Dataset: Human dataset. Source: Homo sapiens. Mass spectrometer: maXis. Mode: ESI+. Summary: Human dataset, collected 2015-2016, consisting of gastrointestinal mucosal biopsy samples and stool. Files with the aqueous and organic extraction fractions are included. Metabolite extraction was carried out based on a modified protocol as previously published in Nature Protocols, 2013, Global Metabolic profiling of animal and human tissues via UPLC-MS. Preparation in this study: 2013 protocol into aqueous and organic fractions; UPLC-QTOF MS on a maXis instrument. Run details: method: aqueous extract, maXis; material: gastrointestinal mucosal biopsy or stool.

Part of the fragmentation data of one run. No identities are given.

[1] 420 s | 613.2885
x=124.080 y=21 / x=133.085 y=31 / x=149.020 y=27 / x=177.109 y=32 / x=180.095 y=21
x=202.079 y=100 / x=281.048 y=21 / x=311.130 y=91 / x=312.133 y=22 / x=313.146 y=71
x=314.150 y=25 / x=323.129 y=37 / x=325.147 y=36 / x=613.286 y=56

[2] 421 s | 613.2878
x=102.065 y=23 / x=124.079 y=22 / x=133.082 y=35 / x=146.090 y=32 / x=177.108 y=30
x=202.079 y=100 / x=311.131 y=68 / x=313.146 y=80 / x=314.148 y=26 / x=323.131 y=32
x=325.144 y=26 / x=488.208 y=29 / x=490.220 y=24 / x=613.288 y=25

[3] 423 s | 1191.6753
x=114.054 y=13 / x=120.079 y=39 / x=133.058 y=17 / x=136.074 y=14 / x=191.099 y=24
x=216.096 y=15 / x=229.078 y=30 / x=244.089 y=100 / x=246.104 y=29 / x=357.135 y=55
x=357.169 y=26 / x=470.215 y=30 / x=571.262 y=18 / x=581.230 y=14

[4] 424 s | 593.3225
x=124.074 y=9 / x=180.099 y=100 / x=181.101 y=12 / x=281.044 y=4 / x=299.055 y=8
x=301.149 y=8 / x=302.151 y=4 / x=303.164 y=46 / x=304.168 y=14 / x=343.159 y=11
x=344.167 y=8 / x=468.239 y=6

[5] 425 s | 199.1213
x=92.021 y=15 / x=93.989 y=20 / x=106.063 y=15 / x=131.975 y=22 / x=140.982 y=14
x=148.018 y=13 / x=149.020 y=100 / x=150.023 y=21 / x=150.983 y=13 / x=158.935 y=13
x=166.977 y=16 / x=172.108 y=18 / x=177.056 y=20 / x=178.979 y=15

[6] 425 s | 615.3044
x=102.066 y=64 / x=133.085 y=49 / x=144.073 y=46 / x=177.108 y=47 / x=202.079 y=100
x=203.080 y=26 / x=299.021 y=23 / x=313.146 y=91 / x=314.149 y=28 / x=325.147 y=73
x=489.261 y=22 / x=490.226 y=27 / x=570.301 y=24 / x=615.301 y=42

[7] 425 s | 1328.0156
x=120.078 y=64 / x=129.100 y=100 / x=136.073 y=42 / x=159.088 y=50 / x=189.120 y=40
x=204.083 y=28 / x=242.177 y=31 / x=284.121 y=51 / x=367.174 y=32 / x=411.180 y=32
x=599.289 y=29 / x=897.445 y=29 / x=1018.779 y=30 / x=1181.261 y=32

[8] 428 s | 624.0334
x=393.970 y=4 / x=475.993 y=3 / x=477.989 y=6 / x=540.005 y=14 / x=558.016 y=4
x=622.029 y=100

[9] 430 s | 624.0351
x=393.969 y=4 / x=455.985 y=4 / x=477.988 y=5 / x=540.004 y=13 / x=558.013 y=4
x=622.029 y=100

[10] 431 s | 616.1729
x=102.067 y=18 / x=124.081 y=18 / x=133.085 y=31 / x=134.087 y=15 / x=160.105 y=15
x=177.053 y=19 / x=188.102 y=16 / x=202.082 y=16 / x=251.019 y=21 / x=313.151 y=30
x=315.156 y=16 / x=437.239 y=16 / x=558.172 y=24 / x=616.173 y=100

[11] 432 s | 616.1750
x=124.082 y=11 / x=133.087 y=16 / x=144.073 y=14 / x=145.017 y=11 / x=146.092 y=19
x=175.081 y=13 / x=183.068 y=8 / x=221.138 y=8 / x=273.125 y=10 / x=299.061 y=8
x=557.158 y=23 / x=558.162 y=13 / x=614.175 y=10 / x=616.175 y=100

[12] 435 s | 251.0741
x=102.994 y=15 / x=112.076 y=13 / x=115.958 y=13 / x=147.078 y=14 / x=149.022 y=100
x=161.984 y=13 / x=178.984 y=12 / x=179.996 y=16 / x=186.009 y=17 / x=193.972 y=13
x=195.006 y=33 / x=199.971 y=14 / x=204.018 y=15 / x=207.973 y=13

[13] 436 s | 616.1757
x=102.067 y=3 / x=133.085 y=6 / x=146.095 y=3 / x=177.053 y=3 / x=498.145 y=4
x=539.996 y=3 / x=543.142 y=4 / x=555.163 y=5 / x=557.160 y=47 / x=558.163 y=14
x=559.168 y=5 / x=613.329 y=3 / x=614.177 y=10 / x=616.175 y=100

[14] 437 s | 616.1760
x=102.070 y=2 / x=124.079 y=4 / x=133.086 y=4 / x=137.063 y=2 / x=149.025 y=2
x=281.048 y=2 / x=498.151 y=4 / x=555.164 y=6 / x=556.172 y=2 / x=557.163 y=41
x=558.167 y=16 / x=559.168 y=4 / x=614.183 y=6 / x=616.175 y=100

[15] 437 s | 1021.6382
x=120.080 y=100 / x=129.102 y=67 / x=136.075 y=82 / x=183.148 y=36 / x=204.134 y=48
x=223.019 y=92 / x=240.134 y=31 / x=244.093 y=41 / x=315.131 y=67 / x=326.170 y=55
x=336.065 y=29 / x=525.269 y=31 / x=794.404 y=49 / x=907.483 y=45

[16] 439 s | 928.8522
x=120.080 y=100 / x=129.101 y=51 / x=136.076 y=92 / x=157.133 y=27 / x=183.149 y=27
x=204.133 y=27 / x=223.021 y=57 / x=242.149 y=27 / x=244.093 y=34 / x=284.197 y=28
x=315.130 y=37 / x=326.170 y=30 / x=794.403 y=37 / x=907.483 y=25

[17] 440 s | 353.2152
x=102.994 y=13 / x=130.011 y=27 / x=132.100 y=16 / x=139.016 y=15 / x=149.023 y=74
x=167.994 y=46 / x=177.002 y=41 / x=195.012 y=100 / x=196.021 y=14 / x=201.048 y=15
x=204.017 y=63 / x=223.042 y=72 / x=233.007 y=20 / x=284.965 y=14

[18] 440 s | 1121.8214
x=120.080 y=77 / x=129.102 y=50 / x=136.076 y=85 / x=183.149 y=63 / x=204.134 y=54
x=244.092 y=46 / x=314.116 y=40 / x=315.127 y=59 / x=326.170 y=100 / x=454.228 y=35
x=525.268 y=34 / x=794.402 y=72 / x=907.485 y=51 / x=1020.571 y=44

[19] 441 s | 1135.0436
x=120.080 y=63 / x=129.102 y=68 / x=136.076 y=79 / x=183.149 y=40 / x=204.134 y=50
x=223.020 y=100 / x=315.129 y=54 / x=326.170 y=44 / x=433.158 y=43 / x=454.233 y=39
x=794.404 y=42 / x=907.490 y=38 / x=1020.570 y=42 / x=1091.609 y=42

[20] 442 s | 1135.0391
x=120.080 y=66 / x=129.103 y=43 / x=136.075 y=100 / x=183.149 y=47 / x=204.134 y=79
x=223.021 y=59 / x=227.170 y=44 / x=242.147 y=38 / x=244.093 y=45 / x=314.114 y=40
x=326.169 y=56 / x=454.226 y=63 / x=631.336 y=37 / x=794.398 y=88

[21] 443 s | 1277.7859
x=129.100 y=100 / x=136.074 y=56 / x=204.132 y=53 / x=211.142 y=53 / x=244.089 y=54
x=245.078 y=42 / x=315.124 y=45 / x=326.171 y=79 / x=631.335 y=42 / x=794.402 y=59
x=907.484 y=71 / x=1020.564 y=45 / x=1021.593 y=42 / x=1091.608 y=47

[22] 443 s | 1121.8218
x=120.080 y=52 / x=129.102 y=39 / x=136.075 y=65 / x=183.149 y=47 / x=204.134 y=51
x=244.092 y=47 / x=314.115 y=45 / x=315.128 y=47 / x=326.170 y=100 / x=454.228 y=42
x=631.339 y=38 / x=794.404 y=76 / x=907.485 y=57 / x=1020.570 y=36

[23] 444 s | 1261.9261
x=129.101 y=44 / x=136.076 y=35 / x=204.134 y=69 / x=314.116 y=57 / x=315.126 y=51
x=326.170 y=100 / x=454.228 y=59 / x=631.339 y=41 / x=741.324 y=49 / x=794.403 y=86
x=795.407 y=36 / x=907.488 y=61 / x=1020.570 y=48 / x=1091.612 y=45

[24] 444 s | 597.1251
x=102.067 y=15 / x=133.086 y=35 / x=174.074 y=12 / x=177.056 y=16 / x=177.111 y=17
x=210.115 y=14 / x=233.015 y=13 / x=245.078 y=17 / x=269.033 y=23 / x=281.049 y=31
x=299.059 y=100 / x=300.061 y=19 / x=317.072 y=37 / x=393.043 y=20

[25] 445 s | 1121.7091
x=120.081 y=75 / x=129.102 y=44 / x=136.075 y=85 / x=183.149 y=75 / x=204.134 y=61
x=244.093 y=64 / x=314.116 y=65 / x=315.128 y=65 / x=326.170 y=100 / x=454.228 y=55
x=525.264 y=41 / x=794.401 y=73 / x=907.484 y=51 / x=1020.568 y=46

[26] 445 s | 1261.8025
x=120.081 y=45 / x=204.134 y=73 / x=314.116 y=62 / x=317.217 y=42 / x=326.170 y=100
x=454.228 y=48 / x=525.265 y=50 / x=631.340 y=43 / x=741.321 y=51 / x=794.403 y=77
x=795.402 y=40 / x=907.488 y=55 / x=1020.568 y=56 / x=1091.609 y=51

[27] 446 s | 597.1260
x=102.068 y=21 / x=133.086 y=33 / x=166.089 y=24 / x=177.112 y=24 / x=269.033 y=21
x=281.048 y=80 / x=287.039 y=17 / x=299.059 y=100 / x=300.063 y=45 / x=317.068 y=31
x=318.075 y=19 / x=387.883 y=17 / x=393.050 y=26 / x=419.227 y=18

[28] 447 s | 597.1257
x=126.042 y=14 / x=133.091 y=27 / x=146.093 y=26 / x=177.112 y=32 / x=210.116 y=15
x=232.131 y=17 / x=269.031 y=33 / x=281.048 y=67 / x=282.050 y=15 / x=299.059 y=100
x=300.065 y=15 / x=317.071 y=34 / x=393.045 y=24 / x=394.056 y=14

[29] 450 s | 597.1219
x=102.068 y=15 / x=124.080 y=23 / x=133.085 y=30 / x=138.033 y=22 / x=146.092 y=30
x=149.021 y=36 / x=166.087 y=21 / x=251.026 y=20 / x=269.033 y=16 / x=281.049 y=42
x=282.049 y=16 / x=299.060 y=100 / x=300.063 y=32 / x=317.068 y=31

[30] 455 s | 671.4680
x=124.079 y=25 / x=129.103 y=69 / x=130.102 y=25 / x=144.078 y=22 / x=146.094 y=33
x=149.022 y=18 / x=166.086 y=25 / x=172.071 y=19 / x=186.122 y=100 / x=268.226 y=28
x=453.342 y=17 / x=566.430 y=23 / x=567.439 y=18 / x=671.467 y=42
